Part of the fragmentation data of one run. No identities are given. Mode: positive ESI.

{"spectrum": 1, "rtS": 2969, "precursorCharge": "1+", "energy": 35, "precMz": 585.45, "peak_mz": [201.19, 229.32, 231.24, 253.26, 283.13, 295.23, 309.34, 315.30, 327.48, 333.33, 335.30, 337.33, 343.34, 347.31, 355.29, 377.38, 379.34, 381.21, 395.22, 419.32, 433.31, 457.35, 461.25, 473.28, 475.42, 483.24, 487.35, 489.38, 493.37, 501.40, 511.44, 515.35, 529.40, 543.44, 549.56, 567.40], "rel": [4, 3, 4, 5, 4, 3, 7, 4, 4, 4, 6, 6, 4, 4, 4, 4, 4, 4, 6, 4, 4, 4, 8, 5, 18, 4, 8, 5, 53, 9, 30, 5, 5, 5, 8, 100]}

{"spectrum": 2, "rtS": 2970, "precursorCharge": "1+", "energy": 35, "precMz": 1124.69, "peak_mz": [995.63, 1038.58, 1065.83, 1066.59, 1096.65, 1106.60], "rel": [8, 5, 13, 100, 4, 27]}

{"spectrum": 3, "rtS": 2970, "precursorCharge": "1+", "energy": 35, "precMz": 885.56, "peak_mz": [547.33, 575.19, 579.29, 606.62, 607.23, 857.62], "rel": [71, 3, 8, 12, 100, 21]}

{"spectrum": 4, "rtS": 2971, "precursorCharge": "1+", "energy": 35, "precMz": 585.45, "peak_mz": [267.30, 285.21, 295.43, 309.19, 333.36, 337.23, 341.20, 347.30, 351.36, 367.33, 369.26, 373.35, 381.31, 393.25, 395.21, 409.42, 413.29, 423.49, 437.27, 447.30, 459.40, 461.40, 473.28, 475.32, 487.38, 489.34, 493.48, 497.20, 501.31, 511.41, 515.42, 529.38, 539.36, 543.44, 549.44, 567.40], "rel": [5, 5, 4, 5, 5, 6, 5, 5, 6, 6, 4, 5, 6, 4, 6, 6, 5, 5, 5, 6, 4, 7, 6, 23, 8, 8, 49, 4, 9, 20, 8, 8, 5, 8, 9, 100]}

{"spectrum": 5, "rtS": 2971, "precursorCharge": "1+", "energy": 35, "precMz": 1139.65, "peak_mz": [1010.49, 1053.59, 1081.56, 1111.50, 1121.55], "rel": [4, 4, 100, 3, 39]}

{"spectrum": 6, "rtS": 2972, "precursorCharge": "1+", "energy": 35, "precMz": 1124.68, "peak_mz": [995.60, 1038.69, 1065.97, 1066.64, 1096.80, 1106.57], "rel": [8, 3, 15, 100, 4, 27]}

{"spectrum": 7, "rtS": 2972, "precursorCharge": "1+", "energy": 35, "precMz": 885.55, "peak_mz": [547.30, 579.33, 607.19, 857.64], "rel": [64, 5, 100, 19]}

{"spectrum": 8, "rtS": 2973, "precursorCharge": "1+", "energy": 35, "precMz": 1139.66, "peak_mz": [1010.62, 1081.53, 1121.56], "rel": [5, 100, 37]}

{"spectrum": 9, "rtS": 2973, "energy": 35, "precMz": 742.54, "peak_mz": [601.38], "rel": [100]}

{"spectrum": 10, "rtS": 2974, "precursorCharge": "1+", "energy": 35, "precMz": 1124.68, "peak_mz": [995.65, 1038.67, 1065.84, 1066.60, 1096.58, 1106.76], "rel": [6, 5, 11, 100, 4, 25]}

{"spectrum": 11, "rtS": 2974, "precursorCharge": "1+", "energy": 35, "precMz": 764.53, "peak_mz": [243.41, 274.87, 283.52, 285.29, 307.49, 308.22, 335.27, 407.28, 411.40, 433.35, 441.29, 461.72, 485.18, 487.27, 495.47, 501.48, 511.32, 526.41, 542.17, 553.32, 565.73, 567.61, 576.34, 585.50, 623.64, 643.40, 652.18, 662.52, 693.02, 718.59, 721.25, 728.32, 729.53, 736.65, 745.45, 746.39], "rel": [15, 4, 6, 4, 9, 6, 4, 5, 6, 6, 5, 6, 6, 7, 5, 11, 8, 7, 6, 23, 15, 5, 8, 100, 7, 5, 4, 11, 5, 8, 55, 14, 6, 4, 11, 24]}

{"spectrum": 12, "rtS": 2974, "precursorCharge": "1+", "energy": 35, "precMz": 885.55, "peak_mz": [547.27, 579.26, 607.18, 857.51], "rel": [58, 5, 100, 17]}

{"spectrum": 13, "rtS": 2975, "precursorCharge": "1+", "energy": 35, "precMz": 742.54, "peak_mz": [601.45], "rel": [100]}

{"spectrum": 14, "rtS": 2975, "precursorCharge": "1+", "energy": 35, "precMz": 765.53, "peak_mz": [314.46, 334.02, 335.33, 409.25, 420.48, 421.98, 457.09, 482.20, 484.46, 487.29, 489.22, 491.44, 501.18, 504.06, 515.08, 541.23, 553.33, 567.34, 568.43, 583.16, 585.42, 586.36, 606.65, 618.45, 624.44, 654.99, 674.16, 677.28, 702.63, 712.06, 720.68, 721.41, 722.35, 729.39, 737.42, 753.47], "rel": [11, 15, 17, 21, 10, 20, 13, 12, 16, 38, 9, 17, 23, 11, 17, 9, 86, 18, 20, 9, 50, 100, 12, 11, 22, 25, 14, 14, 10, 19, 14, 29, 50, 18, 66, 39]}

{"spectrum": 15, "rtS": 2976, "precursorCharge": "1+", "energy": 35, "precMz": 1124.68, "peak_mz": [995.76, 1038.53, 1066.55, 1096.60, 1106.59], "rel": [6, 3, 100, 3, 25]}

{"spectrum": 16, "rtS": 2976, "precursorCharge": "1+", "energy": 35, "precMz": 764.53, "peak_mz": [241.28, 289.55, 335.36, 337.42, 399.30, 411.25, 417.31, 463.43, 469.11, 475.20, 486.44, 493.28, 500.54, 503.32, 513.37, 514.26, 553.27, 554.07, 558.33, 567.49, 581.27, 585.40, 601.53, 623.38, 649.04, 670.46, 705.75, 710.36, 720.83, 721.52, 723.85, 724.78, 727.51, 728.42, 746.38, 747.31], "rel": [9, 8, 16, 9, 9, 6, 5, 16, 16, 14, 5, 5, 6, 9, 18, 7, 63, 20, 9, 21, 7, 100, 15, 8, 6, 8, 6, 8, 21, 34, 8, 12, 5, 10, 39, 8]}

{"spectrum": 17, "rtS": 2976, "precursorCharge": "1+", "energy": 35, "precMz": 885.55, "peak_mz": [547.29, 579.36, 607.19, 857.62], "rel": [55, 6, 100, 18]}

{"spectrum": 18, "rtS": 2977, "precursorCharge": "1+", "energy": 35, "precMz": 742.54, "peak_mz": [601.44], "rel": [100]}

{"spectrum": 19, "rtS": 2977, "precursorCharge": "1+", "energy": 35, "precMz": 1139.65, "peak_mz": [1010.53, 1053.63, 1081.53, 1121.59], "rel": [5, 3, 100, 35]}

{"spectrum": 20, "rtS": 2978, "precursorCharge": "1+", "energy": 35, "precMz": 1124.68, "peak_mz": [995.71, 1038.66, 1066.53, 1096.62, 1106.58], "rel": [5, 3, 100, 4, 25]}

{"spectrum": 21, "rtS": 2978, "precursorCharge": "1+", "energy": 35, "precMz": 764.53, "peak_mz": [262.11, 307.22, 347.58, 375.20, 419.36, 452.41, 469.41, 476.85, 483.54, 502.07, 504.05, 511.58, 513.45, 540.16, 553.91, 567.64, 583.33, 585.48, 587.70, 597.05, 602.41, 623.19, 631.78, 633.72, 646.09, 648.41, 655.18, 661.86, 670.47, 710.42, 721.28, 722.23, 728.23, 746.44, 747.07, 761.50], "rel": [8, 7, 8, 9, 6, 9, 6, 5, 11, 6, 7, 10, 11, 9, 13, 39, 5, 100, 5, 6, 8, 23, 5, 6, 7, 10, 7, 13, 17, 22, 60, 9, 8, 25, 16, 6]}

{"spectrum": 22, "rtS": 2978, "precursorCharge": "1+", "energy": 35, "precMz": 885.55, "peak_mz": [547.23, 575.23, 579.22, 607.22, 857.52], "rel": [59, 3, 5, 100, 18]}

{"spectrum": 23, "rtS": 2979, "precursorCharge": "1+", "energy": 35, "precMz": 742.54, "peak_mz": [601.45], "rel": [100]}

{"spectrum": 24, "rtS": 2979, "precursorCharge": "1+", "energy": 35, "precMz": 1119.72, "peak_mz": [412.16, 546.12, 563.88, 588.52, 602.14, 652.69, 654.34, 672.59, 674.54, 680.06, 734.40, 741.42, 753.42, 765.88, 781.28, 854.25, 865.65, 877.37, 890.72, 896.79, 948.60, 958.55, 963.78, 966.55, 971.77, 977.70, 985.70, 986.63, 1009.39, 1014.68, 1073.66, 1075.86, 1089.25, 1089.87, 1091.03, 1091.67], "rel": [23, 30, 39, 50, 42, 56, 43, 75, 68, 47, 66, 63, 23, 35, 33, 24, 30, 32, 29, 40, 100, 30, 73, 30, 60, 30, 24, 42, 35, 23, 52, 53, 58, 60, 68, 72]}

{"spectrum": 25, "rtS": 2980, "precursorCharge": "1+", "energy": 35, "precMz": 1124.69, "peak_mz": [995.58, 1038.62, 1066.50, 1096.59, 1106.61], "rel": [7, 4, 100, 3, 26]}

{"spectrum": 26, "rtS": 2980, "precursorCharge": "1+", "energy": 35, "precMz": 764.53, "peak_mz": [301.08, 307.26, 330.49, 361.13, 437.35, 440.43, 443.55, 463.24, 475.59, 484.67, 489.29, 500.30, 501.22, 505.43, 553.09, 554.09, 567.37, 585.36, 601.58, 623.30, 630.17, 641.56, 647.44, 648.23, 693.35, 701.34, 705.71, 711.77, 714.39, 721.44, 723.36, 729.45, 733.17, 746.39, 747.04, 752.45], "rel": [8, 6, 10, 13, 7, 7, 14, 6, 6, 10, 6, 7, 6, 6, 22, 22, 23, 100, 13, 23, 7, 6, 12, 11, 9, 9, 8, 7, 6, 69, 17, 14, 7, 25, 17, 19]}

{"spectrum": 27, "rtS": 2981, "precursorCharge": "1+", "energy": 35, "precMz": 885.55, "peak_mz": [547.23, 579.28, 606.62, 607.23, 857.65], "rel": [61, 5, 9, 100, 21]}

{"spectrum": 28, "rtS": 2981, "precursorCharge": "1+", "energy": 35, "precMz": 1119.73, "peak_mz": [351.35, 497.21, 500.39, 541.32, 652.40, 654.40, 661.19, 732.75, 736.31, 763.64, 764.26, 766.22, 781.30, 837.71, 863.54, 894.55, 896.64, 920.51, 924.64, 930.32, 949.68, 962.78, 986.87, 990.77, 994.64, 1007.48, 1008.62, 1032.30, 1047.91, 1061.72, 1073.64, 1074.87, 1075.63, 1091.70, 1092.47, 1102.73], "rel": [13, 12, 35, 16, 15, 11, 15, 9, 12, 16, 21, 22, 35, 21, 46, 20, 12, 21, 34, 11, 56, 23, 23, 33, 54, 21, 85, 15, 16, 21, 15, 24, 65, 100, 55, 28]}

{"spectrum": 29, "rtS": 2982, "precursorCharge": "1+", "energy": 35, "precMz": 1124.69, "peak_mz": [995.69, 1038.80, 1066.54, 1096.61, 1106.63], "rel": [7, 3, 100, 4, 23]}

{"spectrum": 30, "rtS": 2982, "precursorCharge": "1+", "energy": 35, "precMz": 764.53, "peak_mz": [276.28, 301.27, 317.21, 335.35, 365.24, 378.16, 442.89, 469.43, 482.26, 484.45, 486.56, 487.62, 489.38, 501.30, 505.45, 523.38, 531.36, 540.33, 549.45, 553.58, 567.35, 585.36, 587.92, 592.54, 623.47, 635.88, 641.24, 679.37, 686.53, 696.18, 719.31, 721.43, 728.34, 746.36, 747.11, 756.06], "rel": [6, 11, 9, 9, 12, 8, 31, 10, 8, 19, 8, 9, 15, 12, 13, 6, 6, 15, 8, 67, 16, 88, 12, 14, 11, 13, 11, 13, 9, 9, 6, 100, 24, 35, 19, 12]}

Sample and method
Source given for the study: Spinacia oleracea
Acquired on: LTQ-FT (Thermo Fisher Scientific)
Sample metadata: organism: Spinacia oleracea; cultivar: Nihon; tissue: leaf
Study: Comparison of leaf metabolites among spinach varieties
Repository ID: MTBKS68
